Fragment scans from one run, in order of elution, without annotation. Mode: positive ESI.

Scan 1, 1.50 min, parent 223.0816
peak_mz: 121.1009; 149.0238; 158.9292; 164.9213; 176.9394; 179.1268
Relative intensity: 10; 100; 11; 11; 12; 10

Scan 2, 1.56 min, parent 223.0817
peak_mz: 58.9836; 65.0008; 105.9981; 149.0238; 163.0403; 176.9387
Relative intensity: 5; 6; 10; 100; 7; 7

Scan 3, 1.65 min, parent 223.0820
peak_mz: 50.5946; 99.2203; 107.4366; 149.0237; 164.9212
Relative intensity: 5; 7; 8; 100; 9

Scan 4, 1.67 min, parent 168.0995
peak_mz: 89.0410; 89.0598; 105.9634; 139.0725; 150.0287; 150.0555; 151.0964; 168.1000
Relative intensity: 7; 27; 19; 5; 6; 100; 6; 8

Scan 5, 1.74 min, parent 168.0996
peak_mz: 71.8791; 81.1162; 89.0601; 102.8772; 105.9635; 126.0778; 150.0273; 150.0553; 151.0976; 168.1004
Relative intensity: 5; 4; 21; 5; 20; 5; 9; 100; 9; 12

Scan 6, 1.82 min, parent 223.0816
peak_mz: 58.0651; 59.9129; 120.0529; 149.0237; 179.1275; 189.7824; 194.9240
Relative intensity: 9; 8; 10; 100; 8; 9; 11

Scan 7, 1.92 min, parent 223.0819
peak_mz: 53.8922; 127.0274; 149.0240; 179.0708; 185.9151
Relative intensity: 5; 8; 100; 9; 7

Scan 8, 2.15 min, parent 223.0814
peak_mz: 53.9994; 57.0702; 76.1094; 149.0236
Relative intensity: 7; 7; 7; 100

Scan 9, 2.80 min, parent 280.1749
peak_mz: 56.9651; 62.9821; 78.9559; 80.9482; 82.9451; 84.9600; 96.9221; 102.9706; 107.9672; 120.9814; 126.0779; 149.0238; 150.0271; 164.9209; 189.9571; 205.9381; 233.9420; 239.9352; 251.9520; 265.8839; 269.9637
Relative intensity: 5; 5; 6; 53; 6; 100; 10; 19; 21; 6; 13; 28; 30; 5; 4; 4; 22; 6; 57; 5; 5

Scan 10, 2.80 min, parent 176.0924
peak_mz: 84.9600; 90.9770; 102.9705; 107.9671; 120.9811; 125.9870; 130.0173; 143.9973; 176.0923
Relative intensity: 100; 15; 16; 60; 5; 9; 7; 8; 20

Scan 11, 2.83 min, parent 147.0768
peak_mz: 78.9561; 84.9600; 86.9929; 87.0095; 101.9502; 104.0199; 105.0040; 105.0204; 106.0045; 114.9237; 115.0048; 119.0193; 119.9609; 123.0311; 129.0211; 132.0151; 132.9347; 132.9660; 133.0155; 133.0350; 137.9714; 147.0767
Relative intensity: 13; 18; 15; 18; 74; 9; 27; 64; 7; 27; 29; 27; 34; 17; 11; 9; 7; 7; 100; 24; 35; 40

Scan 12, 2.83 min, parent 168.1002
peak_mz: 82.9452; 84.9600; 85.9633; 102.9707; 103.9831; 117.9986; 121.9938; 136.0096; 140.0050; 150.0556; 154.0201
Relative intensity: 16; 19; 10; 5; 5; 6; 33; 100; 11; 6; 34

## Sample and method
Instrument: Q Exactive
Preparation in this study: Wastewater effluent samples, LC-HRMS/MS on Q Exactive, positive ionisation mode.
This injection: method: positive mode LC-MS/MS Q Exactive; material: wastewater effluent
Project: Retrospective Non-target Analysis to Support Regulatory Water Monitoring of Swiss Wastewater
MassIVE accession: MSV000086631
